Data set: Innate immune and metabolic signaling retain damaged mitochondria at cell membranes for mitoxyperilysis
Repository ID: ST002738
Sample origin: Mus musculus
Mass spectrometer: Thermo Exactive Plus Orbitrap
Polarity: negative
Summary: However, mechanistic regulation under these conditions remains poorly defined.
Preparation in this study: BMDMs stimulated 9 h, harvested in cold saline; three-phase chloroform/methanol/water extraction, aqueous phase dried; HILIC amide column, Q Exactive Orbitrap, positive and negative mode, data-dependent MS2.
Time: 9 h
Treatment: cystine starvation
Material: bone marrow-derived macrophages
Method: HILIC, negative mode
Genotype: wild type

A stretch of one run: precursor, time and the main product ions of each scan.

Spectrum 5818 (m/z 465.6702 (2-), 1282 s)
strong (>30%): 267.1100 179.0464 101.0244 285.1208 221.0671 119.0352 71.0135
medium (5-30%): 89.0243 73.0291 167.0464 184.0732 161.0457 96.0091 87.0563 153.0672 262.0930 202.0725 113.0245 119.0252 197.0571 85.0293 137.0357 159.0303 131.0350
weak (<5%): 83.0136 111.0563 100.0406 299.0888 774.2047 650.3218 87.0089 97.0297 286.7781 402.5527

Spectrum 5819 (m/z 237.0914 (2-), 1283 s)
strong (>30%): 237.0916 59.0133
medium (5-30%): 79.9570
weak (<5%): 133.9683 177.9581

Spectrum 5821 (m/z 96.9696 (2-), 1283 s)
strong (>30%): 78.9588
medium (5-30%): 96.9696

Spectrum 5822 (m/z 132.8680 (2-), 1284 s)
strong (>30%): 132.8680
medium (5-30%): 115.0037 71.0135
weak (<5%): 72.9927 89.0243

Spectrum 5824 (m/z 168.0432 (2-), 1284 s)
strong (>30%): 78.9588
medium (5-30%): 168.0433

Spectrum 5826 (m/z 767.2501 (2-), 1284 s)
strong (>30%): 119.0350 89.0243 59.0133 221.0668 101.0244 179.0563 113.0245 71.0135 383.1198 161.0457 125.0245 545.1715
medium (5-30%): 131.0352 159.0301 143.0351 87.0086 95.0137
weak (<5%): 73.0291 99.0087 85.0292

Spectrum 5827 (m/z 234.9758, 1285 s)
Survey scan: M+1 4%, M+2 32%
strong (>30%): 59.0133
medium (5-30%): 131.9728 175.9626

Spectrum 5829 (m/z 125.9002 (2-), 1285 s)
strong (>30%): 125.8999
weak (<5%): 126.0561

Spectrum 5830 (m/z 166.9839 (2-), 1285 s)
strong (>30%): 166.9838 148.9733
weak (<5%): 184.9944 138.9524

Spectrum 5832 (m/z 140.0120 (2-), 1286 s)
strong (>30%): 78.9588
medium (5-30%): 140.0120

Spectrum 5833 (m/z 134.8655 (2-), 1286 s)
strong (>30%): 134.8655
weak (<5%): 75.0084

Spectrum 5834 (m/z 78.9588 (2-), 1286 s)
strong (>30%): 78.9588

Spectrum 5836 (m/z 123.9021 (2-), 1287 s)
strong (>30%): 123.9021
weak (<5%): 124.0075

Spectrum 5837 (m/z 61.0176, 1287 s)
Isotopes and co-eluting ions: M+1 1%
strong (>30%): 61.0176

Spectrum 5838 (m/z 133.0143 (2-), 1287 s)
strong (>30%): 115.0037 133.0144 71.0135
medium (5-30%): 72.9928 89.0243

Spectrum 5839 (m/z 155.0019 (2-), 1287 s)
strong (>30%): 96.9696 78.9588
medium (5-30%): 138.0391 91.6343 172.9580 91.6312 136.9177 94.0491 93.0457 73.0291 133.7862 59.0132 142.9489 79.5140 52.8096 77.2684
weak (<5%): 87.4201 174.3850 90.9720 74.5950 51.2642 72.4816

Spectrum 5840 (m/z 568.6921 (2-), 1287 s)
strong (>30%): 113.0357 153.0672 179.0564 131.0463 383.1195 101.0245 221.0667 311.1004
medium (5-30%): 89.0244 96.0091 119.0350 197.0570 1065.0431 547.1304 489.1877 985.5717 329.6380 267.3776 685.0718 889.3983 326.2879 515.0557 315.5089 104.7810 110.8864 199.9722 196.0728 139.2490 118.3693 111.6045 86.2954 174.3273 133.8161 168.3700 158.9497 96.1094

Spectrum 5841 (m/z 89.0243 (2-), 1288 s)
strong (>30%): 89.0243
medium (5-30%): 59.0132
weak (<5%): 99.7217 75.8330 81.2813 53.7766 73.9835 69.3716

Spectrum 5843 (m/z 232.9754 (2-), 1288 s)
strong (>30%): 59.0133
medium (5-30%): 188.9858

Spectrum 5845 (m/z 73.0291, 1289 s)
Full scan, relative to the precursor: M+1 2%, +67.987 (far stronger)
strong (>30%): 73.0291
weak (<5%): 51.9466

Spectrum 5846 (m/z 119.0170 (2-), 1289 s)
strong (>30%): 119.0171 76.9697
medium (5-30%): 94.9806
weak (<5%): 101.0065 60.9745 117.0015 137.0278

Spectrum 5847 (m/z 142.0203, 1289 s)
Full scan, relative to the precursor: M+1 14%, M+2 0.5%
strong (>30%): 60.0167 59.0133
medium (5-30%): 80.9630

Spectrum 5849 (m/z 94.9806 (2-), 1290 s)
strong (>30%): 76.9697 94.9806

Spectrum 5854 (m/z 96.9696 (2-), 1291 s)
strong (>30%): 78.9588
medium (5-30%): 96.9696

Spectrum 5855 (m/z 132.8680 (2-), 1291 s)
strong (>30%): 132.8680
medium (5-30%): 115.0037 71.0135
weak (<5%): 72.9928 89.0243

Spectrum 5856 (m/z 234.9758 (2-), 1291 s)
strong (>30%): 59.0133
medium (5-30%): 175.9626 131.9727

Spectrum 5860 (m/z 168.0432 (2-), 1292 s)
strong (>30%): 78.9588
medium (5-30%): 168.0431
weak (<5%): 149.9724

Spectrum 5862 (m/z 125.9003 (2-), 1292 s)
strong (>30%): 125.8999
weak (<5%): 126.0559

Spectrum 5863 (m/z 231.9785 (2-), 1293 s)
strong (>30%): 59.0133
medium (5-30%): 202.1199 158.1301 145.0984 187.9891

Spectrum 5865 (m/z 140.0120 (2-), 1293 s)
strong (>30%): 78.9588
medium (5-30%): 140.0119

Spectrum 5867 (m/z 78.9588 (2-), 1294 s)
strong (>30%): 78.9588
weak (<5%): 62.9636

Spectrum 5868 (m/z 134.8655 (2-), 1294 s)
strong (>30%): 134.8655
weak (<5%): 75.0084

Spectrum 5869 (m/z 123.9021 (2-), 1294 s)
strong (>30%): 123.9021
weak (<5%): 79.9570

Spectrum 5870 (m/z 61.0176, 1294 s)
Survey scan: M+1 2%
strong (>30%): 61.0176
weak (<5%): 60.9926

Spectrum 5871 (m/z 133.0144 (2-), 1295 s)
strong (>30%): 115.0037 133.0144 71.0135
medium (5-30%): 72.9927 89.0243

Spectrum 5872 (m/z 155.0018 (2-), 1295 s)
strong (>30%): 96.9696 78.9588
medium (5-30%): 94.0491 138.0393 172.9582 93.0458 111.0758 136.9177 111.0815 116.1930 73.0291 139.5981 80.5494 91.5909
weak (<5%): 67.4595 109.0407 67.7240 126.0290 68.4010 70.2891 57.5550 64.5731 64.4839 66.0834 62.1153

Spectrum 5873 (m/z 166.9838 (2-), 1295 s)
strong (>30%): 166.9839 148.9733
weak (<5%): 184.9944 138.9525 78.9588

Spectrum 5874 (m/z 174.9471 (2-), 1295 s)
strong (>30%): 78.9588
medium (5-30%): 174.9472
weak (<5%): 156.9443 145.0622

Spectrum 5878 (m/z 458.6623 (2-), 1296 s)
strong (>30%): 253.0943 179.0465 101.0244 271.1049 221.0667 119.0350
medium (5-30%): 71.0135 89.0243 96.0091 153.0307 170.0574 73.0291 202.0722 161.0456 73.0403 153.0671 113.0245 262.0929 85.0293 179.0561 100.0405 83.0136 131.0349 159.0299 299.0885 99.0565 171.0413 137.0358 119.0252 502.1680 99.0088 143.0351 197.0571 155.0464
weak (<5%): 97.0296 244.0830

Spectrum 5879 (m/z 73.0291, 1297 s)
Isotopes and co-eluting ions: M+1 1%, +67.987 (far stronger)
strong (>30%): 73.0291
weak (<5%): 72.9927
